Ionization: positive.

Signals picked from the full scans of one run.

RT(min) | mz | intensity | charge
7.30 | 112.515 | 2.8e1 | -
7.30 | 130.963 | 2.6e1 | -
7.32 | 140.994 | 8.7e1 | -
7.32 | 147.934 | 9.6e1 | -
7.32 | 100.957 | 3.2e1 | -
7.33 | 119.958 | 3.5e1 | -
7.35 | 130.967 | 2.9e1 | -
7.38 | 118.961 | 2.5e1 | -
7.40 | 108.962 | 2.8e1 | -
7.43 | 177.054 | 5.7e1 | -
7.43 | 185.989 | 2.2e1 | -
7.45 | 156.989 | 2.6e1 | -
7.45 | 187.927 | 2.5e1 | -
7.47 | 221.175 | 8.8e1 | -
7.49 | 114.956 | 3.5e1 | -
7.49 | 243.887 | 2.5e1 | -
7.50 | 178.988 | 4.6e1 | -
7.51 | 284.963 | 5.6e1 | -
7.52 | 284.958 | 4.5e1 | -
7.53 | 174.961 | 2.6e1 | -
7.54 | 141.957 | 5.7e1 | -
7.54 | 135.928 | 2.4e1 | -
7.55 | 154.967 | 7.0e1 | -
7.56 | 139.988 | 7.0e1 | -
7.59 | 114.960 | 3.9e1 | -
7.59 | 133.931 | 3.4e1 | -
7.59 | 243.882 | 2.7e1 | -
7.60 | 149.932 | 9.8e1 | -
7.60 | 227.125 | 7.3e1 | -
7.62 | 114.956 | 3.2e1 | -
7.62 | 102.091 | 2.4e1 | -
7.64 | 149.025 | 4.3e1 | -
7.64 | 185.924 | 3.3e1 | -
7.64 | 116.966 | 2.3e1 | -
7.65 | 178.992 | 5.3e1 | -
7.65 | 141.982 | 3.7e1 | -
7.66 | 174.956 | 2.8e1 | -
7.67 | 186.980 | 7.0e1 | -
7.67 | 297.083 | 3.0e1 | -
7.68 | 126.971 | 2.3e1 | -
7.68 | 135.926 | 2.2e1 | -
7.71 | 116.971 | 2.3e1 | -
7.73 | 142.990 | 3.9e1 | -
7.76 | 158.002 | 2.3e1 | -
7.78 | 186.982 | 5.5e1 | 1
7.79 | 182.962 | 6.6e1 | -
7.79 | 100.959 | 3.8e1 | -
7.82 | 133.932 | 3.2e1 | -
7.82 | 156.988 | 2.9e1 | -
7.83 | 158.962 | 8.2e1 | -
7.83 | 174.955 | 2.5e1 | -
7.84 | 297.079 | 3.1e1 | -
7.84 | 108.907 | 2.6e1 | -
7.84 | 135.972 | 2.4e1 | -
7.85 | 243.887 | 2.4e1 | -
7.86 | 110.973 | 2.3e1 | -
7.87 | 178.990 | 5.3e1 | -
7.87 | 135.929 | 2.3e1 | -
7.87 | 177.054 | 5.5e1 | -
7.87 | 111.519 | 4.4e1 | -
7.87 | 112.516 | 3.0e1 | -
7.87 | 174.958 | 2.9e1 | -
7.88 | 128.951 | 3.3e1 | -
7.88 | 391.281 | 2.5e1 | -
7.90 | 108.963 | 3.4e1 | -
7.90 | 128.954 | 2.9e1 | -
7.91 | 243.883 | 2.8e1 | -
7.93 | 102.506 | 2.9e1 | -
7.97 | 158.002 | 2.3e1 | -
7.98 | 133.930 | 2.6e1 | -
7.98 | 142.991 | 3.2e1 | -
7.99 | 297.080 | 2.8e1 | -
7.99 | 391.285 | 2.7e1 | -
7.99 | 116.968 | 2.5e1 | -
8.00 | 174.956 | 2.2e1 | -
8.01 | 100.954 | 3.3e1 | -
8.01 | 187.926 | 2.6e1 | -
8.03 | 521.110 | 4.8e1 | -
8.03 | 156.993 | 2.5e1 | -
8.04 | 141.983 | 3.6e1 | -
8.06 | 149.989 | 2.2e1 | -
8.08 | 186.976 | 7.7e1 | 1
8.08 | 101.070 | 2.9e1 | -
8.09 | 178.991 | 5.1e1 | -
8.10 | 142.993 | 2.8e1 | -
8.10 | 108.962 | 2.6e1 | -
8.11 | 141.958 | 5.7e1 | -
8.12 | 102.091 | 2.8e1 | -
8.12 | 174.960 | 2.4e1 | -
8.14 | 135.971 | 2.7e1 | -
8.14 | 243.882 | 2.7e1 | -
8.14 | 177.055 | 6.5e1 | -
8.15 | 185.922 | 2.4e1 | -
8.16 | 349.236 | 4.2e1 | -
8.17 | 111.520 | 3.5e1 | -
8.18 | 140.991 | 9.5e1 | -
8.19 | 178.988 | 4.6e1 | -
8.20 | 114.958 | 4.4e1 | -
8.20 | 124.962 | 2.5e1 | -
8.20 | 176.957 | 2.2e1 | -
8.20 | 140.996 | 7.2e1 | -
8.22 | 119.962 | 3.0e1 | -
8.22 | 156.986 | 2.7e1 | -
8.23 | 142.989 | 4.7e1 | -
8.23 | 228.194 | 4.5e1 | -
8.23 | 185.921 | 2.6e1 | -
8.23 | 156.991 | 2.5e1 | -
8.24 | 135.928 | 2.5e1 | -
8.25 | 186.980 | 7.6e1 | -
8.25 | 177.053 | 5.0e1 | -
8.25 | 133.931 | 3.5e1 | -
8.25 | 243.885 | 3.2e1 | -
8.26 | 281.052 | 2.4e1 | -
8.26 | 153.956 | 2.2e1 | -
8.27 | 100.960 | 3.7e1 | -
8.27 | 297.078 | 3.2e1 | -
8.27 | 119.958 | 3.2e1 | -
8.28 | 178.993 | 4.7e1 | -
8.28 | 126.966 | 2.4e1 | -
8.29 | 181.121 | 7.6e1 | -
8.30 | 158.156 | 2.6e1 | -
8.31 | 336.022 | 3.0e1 | -
8.31 | 243.881 | 2.7e1 | -
8.31 | 124.962 | 2.6e1 | -
8.32 | 174.958 | 2.6e1 | -
8.35 | 102.508 | 2.8e1 | -
8.35 | 199.131 | 2.3e1 | -
8.36 | 313.906 | 2.2e1 | -
8.36 | 118.961 | 2.2e1 | -
8.36 | 128.953 | 2.9e1 | -
8.36 | 101.068 | 2.4e1 | -
8.37 | 141.955 | 4.7e1 | -
8.37 | 100.957 | 3.2e1 | -
8.40 | 113.964 | 6.1e1 | -
8.42 | 111.520 | 4.1e1 | -
8.43 | 140.952 | 8.6e1 | -
8.43 | 477.231 | 5.2e1 | -
8.45 | 130.966 | 2.3e1 | -
8.46 | 313.906 | 2.4e1 | -
8.47 | 265.106 | 2.5e1 | -
8.47 | 174.955 | 2.4e1 | -
8.48 | 119.958 | 3.1e1 | -
8.48 | 135.972 | 2.5e1 | -
8.49 | 184.922 | 2.3e1 | -
8.51 | 477.225 | 2.7e1 | -
8.52 | 100.958 | 3.1e1 | -
8.52 | 135.927 | 2.6e1 | -
8.53 | 178.989 | 5.4e1 | -
8.53 | 106.908 | 3.0e1 | -
8.54 | 133.975 | 5.7e1 | -
8.54 | 113.966 | 5.0e1 | -
8.54 | 141.984 | 3.2e1 | -
8.55 | 140.996 | 7.0e1 | -
8.56 | 111.518 | 4.4e1 | -
8.56 | 102.091 | 2.7e1 | -
8.56 | 133.929 | 2.7e1 | -
8.57 | 135.970 | 2.6e1 | -
8.58 | 182.961 | 7.1e1 | -
8.58 | 220.167 | 9.7e1 | -
8.58 | 189.926 | 2.3e1 | -
8.59 | 221.172 | 2.6e1 | -
8.61 | 281.052 | 2.5e1 | -
8.63 | 158.964 | 7.5e1 | -
8.63 | 236.161 | 3.2e1 | -
8.64 | 243.881 | 4.1e1 | -
8.64 | 142.988 | 4.5e1 | -
8.64 | 153.958 | 3.5e1 | -
8.64 | 176.950 | 2.5e1 | -
8.65 | 186.978 | 7.1e1 | -
8.65 | 156.987 | 3.3e1 | -
8.65 | 119.961 | 3.2e1 | -
8.65 | 108.964 | 3.1e1 | -
8.65 | 221.176 | 2.7e1 | -
8.66 | 100.960 | 3.8e1 | -
8.66 | 187.928 | 3.1e1 | -
8.66 | 135.973 | 3.0e1 | -
8.67 | 288.285 | 3.9e1 | -
8.69 | 488.661 | 2.3e1 | -
8.69 | 114.957 | 4.6e1 | -
8.69 | 141.980 | 4.2e1 | -
8.69 | 101.071 | 3.6e1 | -
8.69 | 391.281 | 2.3e1 | -
8.70 | 140.993 | 8.2e1 | -
8.70 | 142.987 | 4.3e1 | -
8.72 | 113.965 | 5.1e1 | -
8.72 | 124.961 | 3.1e1 | -
8.72 | 313.902 | 2.3e1 | -
8.73 | 187.925 | 3.2e1 | -
8.73 | 126.967 | 2.4e1 | -
8.74 | 102.506 | 3.1e1 | -
8.74 | 108.966 | 2.3e1 | -
8.75 | 243.880 | 3.7e1 | -
8.75 | 174.958 | 2.7e1 | -
8.75 | 178.990 | 6.3e1 | -
8.75 | 281.049 | 2.2e1 | -
8.76 | 156.991 | 2.4e1 | -
8.77 | 297.078 | 2.9e1 | -
8.77 | 391.274 | 2.7e1 | -
8.78 | 141.955 | 4.7e1 | -
8.82 | 186.980 | 7.5e1 | -
8.84 | 128.953 | 2.3e1 | -
8.86 | 114.071 | 2.2e1 | -
8.87 | 106.905 | 3.1e1 | -
8.88 | 142.991 | 4.3e1 | -
8.88 | 297.082 | 3.0e1 | -
8.89 | 243.881 | 3.7e1 | -
8.89 | 113.014 | 2.3e1 | -
8.90 | 119.958 | 2.5e1 | -
8.91 | 106.910 | 2.3e1 | -
8.91 | 140.996 | 7.7e1 | -
8.92 | 186.980 | 7.3e1 | -
8.93 | 156.989 | 3.5e1 | -
8.95 | 114.958 | 4.5e1 | -
8.95 | 141.982 | 3.4e1 | -
8.95 | 187.924 | 3.3e1 | -
8.95 | 109.969 | 2.5e1 | -
8.96 | 141.956 | 4.1e1 | -
8.98 | 289.289 | 4.8e1 | -
9.01 | 176.951 | 2.4e1 | -
9.02 | 149.932 | 9.3e1 | -
9.02 | 100.960 | 4.2e1 | -
9.02 | 243.882 | 4.3e1 | -
9.03 | 178.990 | 4.8e1 | -
9.05 | 149.023 | 9.7e1 | -
9.05 | 297.082 | 3.3e1 | -
9.06 | 100.958 | 3.4e1 | -
9.07 | 147.931 | 8.0e1 | -
9.07 | 133.976 | 3.8e1 | -
9.07 | 114.960 | 3.7e1 | -
9.07 | 102.506 | 2.5e1 | -
9.07 | 185.925 | 2.2e1 | -
9.08 | 178.055 | 2.7e1 | -
9.08 | 108.907 | 2.5e1 | -
9.10 | 277.176 | 2.5e1 | -
9.11 | 126.966 | 2.7e1 | -
9.11 | 153.958 | 2.7e1 | -
9.12 | 113.014 | 2.2e1 | -
9.13 | 140.990 | 9.3e1 | -
9.15 | 141.987 | 3.2e1 | -
9.17 | 297.076 | 2.7e1 | -
9.18 | 128.953 | 2.4e1 | -
9.19 | 124.961 | 2.3e1 | -
9.20 | 112.517 | 2.7e1 | -
9.21 | 142.989 | 4.2e1 | -
9.22 | 101.071 | 4.4e1 | -
9.23 | 277.181 | 2.9e1 | -
9.24 | 140.994 | 9.4e1 | -
9.24 | 113.017 | 2.5e1 | -
9.25 | 482.164 | 5.9e1 | -
9.25 | 102.127 | 2.3e1 | -
9.27 | 245.879 | 3.3e1 | -
9.27 | 144.965 | 2.3e1 | -
9.28 | 141.982 | 2.8e1 | -
9.29 | 178.990 | 4.7e1 | -
9.29 | 187.924 | 3.7e1 | -
9.29 | 116.971 | 2.7e1 | -
9.29 | 141.959 | 4.4e1 | -
9.30 | 141.955 | 3.4e1 | -
9.31 | 133.930 | 3.5e1 | -
9.32 | 156.989 | 3.0e1 | -
9.33 | 114.958 | 4.2e1 | -
9.35 | 140.954 | 8.5e1 | -
9.35 | 482.668 | 2.5e1 | -
9.35 | 181.925 | 2.3e1 | -
9.36 | 142.995 | 2.6e1 | -
9.37 | 140.995 | 8.1e1 | -
9.40 | 297.083 | 2.6e1 | -
9.40 | 184.925 | 2.7e1 | -
9.41 | 124.962 | 2.4e1 | -
9.42 | 135.927 | 2.6e1 | -
9.42 | 116.965 | 2.6e1 | -
9.43 | 313.905 | 2.9e1 | -
9.45 | 140.953 | 9.2e1 | -
9.45 | 118.962 | 2.5e1 | -
9.46 | 142.989 | 3.4e1 | -
9.46 | 133.932 | 2.8e1 | -
9.46 | 267.898 | 2.2e1 | -
9.47 | 327.004 | 2.7e1 | -
9.47 | 112.518 | 2.2e1 | -
9.48 | 153.959 | 2.6e1 | -
9.49 | 102.090 | 2.3e1 | -
9.50 | 101.071 | 4.3e1 | -
9.51 | 177.054 | 6.0e1 | -
9.51 | 187.924 | 3.3e1 | -
9.51 | 100.956 | 3.2e1 | -
9.51 | 114.957 | 3.0e1 | -
9.51 | 141.991 | 2.2e1 | -
9.51 | 317.278 | 3.2e1 | -
9.51 | 297.079 | 3.1e1 | -
9.51 | 313.897 | 2.4e1 | -
9.51 | 245.881 | 2.3e1 | -
9.51 | 102.008 | 2.2e1 | -
9.52 | 243.883 | 6.3e1 | -
9.53 | 108.515 | 3.0e1 | -
9.54 | 106.907 | 2.8e1 | -
9.54 | 174.958 | 2.7e1 | -
9.54 | 133.927 | 2.5e1 | -
9.55 | 114.961 | 2.9e1 | -
9.55 | 156.990 | 2.8e1 | -
9.55 | 267.893 | 2.3e1 | -
9.56 | 100.960 | 3.4e1 | -
9.57 | 245.878 | 3.5e1 | -
9.57 | 102.092 | 2.9e1 | -
9.61 | 142.988 | 3.5e1 | -
9.61 | 223.986 | 2.3e1 | -
9.63 | 108.514 | 2.5e1 | -
9.65 | 141.984 | 3.3e1 | -
9.65 | 108.909 | 2.3e1 | -
9.66 | 182.962 | 6.7e1 | -
9.66 | 141.959 | 4.5e1 | -
9.67 | 243.882 | 6.7e1 | -
9.68 | 142.987 | 4.1e1 | -
9.69 | 140.994 | 8.3e1 | -
9.71 | 102.128 | 2.7e1 | -
9.71 | 622.283 | 2.3e1 | -
9.72 | 186.978 | 8.4e1 | -
9.72 | 191.178 | 2.4e1 | -
9.73 | 184.923 | 2.5e1 | -
9.73 | 128.954 | 2.4e1 | -
9.73 | 210.192 | 2.3e1 | -
9.75 | 156.989 | 2.5e1 | -
9.76 | 114.958 | 3.2e1 | -
9.76 | 621.272 | 2.8e1 | -
9.77 | 133.931 | 3.4e1 | -
9.77 | 113.016 | 3.1e1 | -
9.78 | 621.264 | 2.7e1 | -
9.78 | 108.516 | 2.5e1 | -
9.78 | 176.956 | 2.4e1 | -
9.79 | 114.956 | 3.3e1 | -
9.80 | 112.516 | 3.4e1 | -
9.80 | 622.265 | 2.5e1 | -
9.81 | 316.283 | 7.7e1 | -
9.81 | 135.971 | 2.8e1 | -
9.82 | 174.960 | 3.3e1 | -
9.84 | 158.963 | 4.3e1 | -
9.84 | 108.906 | 3.3e1 | -
9.84 | 187.923 | 3.1e1 | -
9.86 | 137.965 | 5.1e1 | -
9.87 | 100.958 | 3.4e1 | -
9.89 | 153.127 | 2.9e1 | -
9.89 | 108.516 | 2.4e1 | -
9.90 | 113.963 | 4.1e1 | -
9.90 | 108.964 | 2.3e1 | -
9.90 | 129.126 | 2.2e1 | -
9.92 | 186.977 | 7.0e1 | -
9.92 | 318.298 | 6.4e1 | 1
9.94 | 176.958 | 2.5e1 | -
9.95 | 297.087 | 2.8e1 | -
9.95 | 156.990 | 3.7e1 | -
9.96 | 177.054 | 6.6e1 | -
9.96 | 142.992 | 4.1e1 | -
9.97 | 140.993 | 9.4e1 | -
9.97 | 140.952 | 7.5e1 | -
9.97 | 119.959 | 2.9e1 | -
9.97 | 391.290 | 2.6e1 | -
9.98 | 111.118 | 6.6e1 | -
9.98 | 316.324 | 2.5e1 | -
9.99 | 174.959 | 2.4e1 | -
10.00 | 158.961 | 3.9e1 | -
10.01 | 114.957 | 3.5e1 | -
10.02 | 243.881 | 5.6e1 | -
10.02 | 338.238 | 4.8e1 | -
10.02 | 153.126 | 3.5e1 | -
10.02 | 187.924 | 2.9e1 | -
10.02 | 245.883 | 2.6e1 | -
10.03 | 191.177 | 9.2e1 | -
10.03 | 297.240 | 4.7e1 | -
10.04 | 353.208 | 8.9e1 | -
10.04 | 346.290 | 7.7e1 | -
10.04 | 162.990 | 3.5e1 | -
10.04 | 153.959 | 2.7e1 | -
10.05 | 199.169 | 3.4e1 | -
10.05 | 106.908 | 3.1e1 | -
10.05 | 188.966 | 2.3e1 | -
10.06 | 417.170 | 3.4e1 | -
10.06 | 332.276 | 3.1e1 | -
10.06 | 391.282 | 2.9e1 | -
10.06 | 116.964 | 2.8e1 | -
10.07 | 135.117 | 8.0e1 | 1
10.07 | 141.985 | 3.1e1 | -
10.08 | 182.960 | 6.8e1 | -
10.08 | 243.885 | 6.2e1 | -
10.09 | 174.956 | 2.3e1 | -
10.10 | 158.965 | 3.6e1 | -
10.10 | 102.092 | 2.6e1 | -
10.10 | 135.927 | 2.3e1 | -
10.10 | 367.136 | 2.3e1 | -
10.11 | 186.976 | 6.9e1 | -
10.11 | 142.989 | 4.5e1 | -
10.12 | 381.256 | 7.2e1 | -
10.12 | 332.271 | 2.9e1 | -
10.12 | 191.178 | 9.5e1 | -
10.12 | 133.977 | 4.1e1 | -
10.12 | 113.014 | 2.7e1 | -
10.13 | 140.994 | 8.2e1 | -
10.13 | 178.992 | 3.5e1 | -
10.14 | 133.974 | 5.3e1 | -
10.14 | 318.299 | 4.8e1 | -
10.14 | 135.971 | 3.2e1 | -
10.15 | 381.257 | 9.1e1 | -
